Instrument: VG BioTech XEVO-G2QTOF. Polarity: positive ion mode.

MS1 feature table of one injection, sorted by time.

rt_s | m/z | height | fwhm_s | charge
105 | 147.032 | 1.2e2 | 5 | -
105 | 277.028 | 1.2e2 | 3 | -
106 | 242.071 | 1.4e2 | 3 | -
106 | 175.027 | 1.1e2 | 7 | -
107 | 201.954 | 1.7e2 | 5 | -
107 | 103.039 | 1.2e2 | 5 | -
108 | 170.067 | 1.3e2 | 2 | -
108 | 142.087 | 1.2e2 | 4 | -
108 | 221.093 | 1.1e2 | 7 | -
108 | 242.986 | 1.3e2 | 5 | -
108 | 169.975 | 1.0e2 | 5 | -
109 | 170.043 | 1.5e2 | 3 | -
109 | 147.930 | 1.0e2 | 5 | -
109 | 291.955 | 1.9e2 | 3 | -
109 | 87.102 | 1.7e2 | 2 | -
109 | 110.018 | 1.1e2 | 3 | -
110 | 182.986 | 2.2e2 | 4 | -
110 | 241.155 | 1.9e2 | 9 | -
111 | 153.126 | 1.1e2 | 3 | -
111 | 136.062 | 3.4e2 | 2 | -
111 | 269.111 | 2.4e2 | 4 | -
111 | 269.566 | 1.0e2 | 2 | -
111 | 138.053 | 1.0e2 | 2 | -
112 | 310.058 | 1.4e2 | 4 | -
112 | 121.062 | 1.7e2 | 1 | -
113 | 306.102 | 1.4e2 | 3 | -
113 | 127.040 | 1.3e2 | 1 | -
114 | 182.960 | 1.4e2 | 5 | -
114 | 110.021 | 1.3e2 | 4 | -
114 | 349.094 | 1.0e2 | 2 | -
114 | 176.042 | 1.4e2 | 3 | -
114 | 259.079 | 1.2e2 | 5 | -
114 | 307.586 | 2.2e2 | 3 | -
114 | 137.042 | 1.2e2 | 3 | -
116 | 200.167 | 1.3e2 | 6 | -
116 | 147.028 | 1.2e2 | 7 | -
116 | 171.993 | 2.3e2 | 1 | -
116 | 184.985 | 1.7e2 | 2 | -
116 | 202.177 | 1.7e2 | 4 | -
116 | 199.985 | 1.5e2 | 4 | -
116 | 120.078 | 1.1e2 | 2 | -
116 | 186.075 | 2.9e2 | 4 | -
116 | 200.160 | 1.6e2 | 1 | -
116 | 476.128 | 1.5e2 | 1 | -
116 | 154.989 | 1.2e2 | 6 | -
116 | 267.098 | 1.1e2 | 3 | -
117 | 175.022 | 1.2e2 | 1 | -
117 | 335.945 | 1.2e2 | 3 | -
117 | 182.983 | 2.2e2 | 1 | -
117 | 158.004 | 1.9e2 | 1 | -
117 | 291.950 | 1.7e2 | 4 | -
117 | 147.027 | 1.1e2 | 1 | -
117 | 152.059 | 2.6e2 | 2 | -
118 | 169.976 | 2.9e2 | 2 | -
118 | 186.078 | 2.8e2 | 2 | -
118 | 130.022 | 1.0e2 | 1 | -
118 | 291.084 | 1.9e2 | 1 | -
118 | 346.117 | 1.2e2 | 1 | -
118 | 157.015 | 1.2e2 | 2 | -
118 | 188.094 | 1.8e2 | 1 | -
118 | 125.064 | 1.1e2 | 3 | -
118 | 307.581 | 1.5e2 | 2 | -
118 | 241.155 | 1.4e2 | 1 | -
118 | 422.114 | 1.1e2 | 2 | -
119 | 111.020 | 2.9e2 | 2 | -
119 | 98.987 | 1.4e2 | 3 | -
119 | 160.097 | 1.1e2 | 2 | -
119 | 166.083 | 1.7e2 | 1 | -
119 | 110.020 | 2.2e2 | 6 | -
119 | 257.115 | 1.4e2 | 1 | -
119 | 114.054 | 1.4e2 | 2 | -
119 | 302.087 | 2.0e2 | 1 | -
119 | 308.100 | 1.4e2 | 2 | -
120 | 112.017 | 1.4e2 | 2 | -
120 | 139.005 | 1.4e2 | 1 | -
120 | 111.984 | 1.2e2 | 2 | -
120 | 162.059 | 1.0e2 | 4 | -
120 | 176.095 | 1.3e2 | 2 | -
120 | 114.975 | 1.1e2 | 3 | -
120 | 156.969 | 1.0e2 | 3 | -
120 | 259.077 | 1.1e2 | 2 | -
120 | 180.087 | 1.0e2 | 1 | -
120 | 201.955 | 1.2e2 | 2 | -
121 | 182.985 | 3.1e2 | 4 | -
121 | 203.081 | 2.9e2 | 2 | -
121 | 308.089 | 2.0e2 | 2 | -
121 | 130.045 | 1.3e2 | 2 | -
121 | 221.095 | 1.7e2 | 2 | -
121 | 123.044 | 1.3e2 | 1 | -
121 | 89.505 | 1.0e2 | 3 | -
121 | 221.091 | 2.3e2 | 2 | -
121 | 199.988 | 1.8e2 | 5 | -
121 | 139.000 | 1.6e2 | 3 | -
121 | 157.010 | 1.5e2 | 3 | -
121 | 120.081 | 1.6e2 | 8 | -
121 | 175.087 | 1.0e2 | 1 | -
121 | 230.100 | 1.7e2 | 1 | -
122 | 98.983 | 1.7e2 | 4 | -
122 | 132.100 | 1.6e2 | 3 | -
122 | 209.087 | 1.5e2 | 1 | -
122 | 152.077 | 1.2e2 | 3 | -
122 | 171.998 | 1.2e2 | 2 | -
122 | 129.016 | 2.7e2 | 4 | -
122 | 171.989 | 2.3e2 | 2 | -
122 | 292.050 | 2.2e2 | 3 | -
122 | 148.060 | 1.5e2 | 3 | -
122 | 353.129 | 1.3e2 | 3 | -
122 | 128.955 | 1.6e2 | 3 | -
122 | 163.087 | 1.2e2 | 2 | -
122 | 476.115 | 1.1e2 | 4 | -
122 | 186.955 | 3.1e2 | 4 | -
122 | 125.066 | 1.9e2 | 1 | -
122 | 310.062 | 1.8e2 | 2 | -
122 | 154.989 | 1.5e2 | 2 | -
122 | 157.017 | 1.2e2 | 2 | -
122 | 186.959 | 3.3e2 | 2 | -
122 | 209.092 | 2.2e2 | 3 | -
122 | 476.124 | 1.6e2 | 4 | -
123 | 371.150 | 2.0e2 | 2 | -
123 | 307.084 | 2.5e2 | 2 | -
123 | 154.964 | 1.2e2 | 2 | -
123 | 176.093 | 1.1e2 | 3 | -
123 | 153.038 | 2.2e2 | 4 | -
123 | 145.048 | 1.0e2 | 2 | -
124 | 303.084 | 3.2e2 | 2 | -
124 | 292.046 | 1.4e2 | 3 | -
124 | 153.043 | 2.0e2 | 3 | -
124 | 110.017 | 1.3e2 | 4 | -
124 | 112.018 | 2.8e2 | 1 | -
124 | 308.089 | 2.0e2 | 2 | -
124 | 169.973 | 1.6e2 | 3 | -
124 | 139.006 | 1.4e2 | 3 | -
124 | 154.985 | 1.0e2 | 2 | -
125 | 303.081 | 2.7e2 | 1 | -
125 | 308.095 | 1.7e2 | 4 | -
125 | 156.967 | 1.7e2 | 4 | -
125 | 353.134 | 1.4e2 | 1 | -
125 | 318.035 | 1.1e2 | 3 | -
127 | 605.254 | 1.8e2 | 3 | -
128 | 148.059 | 1.6e2 | 3 | -
128 | 350.095 | 1.2e2 | 3 | -
128 | 88.112 | 3.4e2 | 4 | -
128 | 539.141 | 2.0e2 | 2 | -
128 | 186.959 | 1.8e2 | 3 | -
128 | 171.998 | 1.5e2 | 3 | -
128 | 112.018 | 1.2e2 | 9 | -
128 | 199.990 | 1.2e2 | 7 | -
128 | 209.044 | 1.2e2 | 3 | -
128 | 181.065 | 3.6e2 | 5 | -
128 | 286.138 | 2.5e2 | 2 | -
128 | 335.077 | 1.5e2 | 2 | -
128 | 411.080 | 1.4e2 | 3 | -
128 | 111.020 | 2.6e2 | 3 | -
128 | 171.995 | 1.3e2 | 4 | -
128 | 310.058 | 1.2e2 | 4 | -
129 | 130.046 | 1.2e2 | 3 | -
129 | 88.115 | 2.4e2 | 2 | -
129 | 157.012 | 1.1e2 | 3 | -
129 | 308.088 | 2.1e2 | 4 | -
129 | 148.064 | 1.8e2 | 2 | -
129 | 149.930 | 1.3e2 | 3 | -
129 | 190.107 | 1.0e2 | 2 | -
129 | 110.019 | 2.1e2 | 3 | -
129 | 350.089 | 1.1e2 | 3 | -
130 | 409.051 | 1.9e2 | 2 | -
130 | 489.207 | 1.4e2 | 2 | -
130 | 182.078 | 1.7e2 | 2 | -
130 | 127.073 | 1.7e2 | 2 | -
130 | 159.964 | 1.5e2 | 6 | -
130 | 181.056 | 1.4e2 | 3 | -
130 | 197.046 | 1.3e2 | 2 | -
130 | 353.087 | 1.0e2 | 5 | -
130 | 186.952 | 2.3e2 | 5 | -
130 | 113.960 | 1.3e2 | 2 | -
130 | 158.002 | 1.2e2 | 1 | -
130 | 356.117 | 1.1e2 | 3 | -
131 | 538.117 | 2.1e2 | 2 | -
131 | 148.059 | 1.6e2 | 2 | -
131 | 426.031 | 1.2e2 | 3 | -
131 | 355.093 | 2.6e2 | 3 | -
131 | 139.038 | 2.4e2 | 4 | -
131 | 184.988 | 1.5e2 | 3 | -
131 | 139.042 | 1.4e2 | 4 | -
131 | 193.076 | 1.8e2 | 2 | -
131 | 307.083 | 1.6e2 | 7 | -
132 | 129.013 | 1.3e2 | 4 | -
133 | 247.127 | 2.4e2 | 2 | -
133 | 125.065 | 1.0e2 | 1 | -
133 | 141.954 | 1.0e2 | 3 | -
133 | 153.136 | 1.2e2 | 4 | -
133 | 427.209 | 1.6e2 | 4 | -
134 | 250.129 | 2.1e2 | 3 | -
134 | 181.050 | 1.4e2 | 2 | -
134 | 173.042 | 1.3e2 | 2 | -
134 | 154.994 | 1.1e2 | 4 | -
134 | 355.100 | 2.8e2 | 5 | -
134 | 98.982 | 1.8e2 | 1 | -
134 | 190.960 | 1.2e2 | 4 | -
135 | 129.053 | 1.1e2 | 7 | -
135 | 192.069 | 2.2e2 | 3 | -
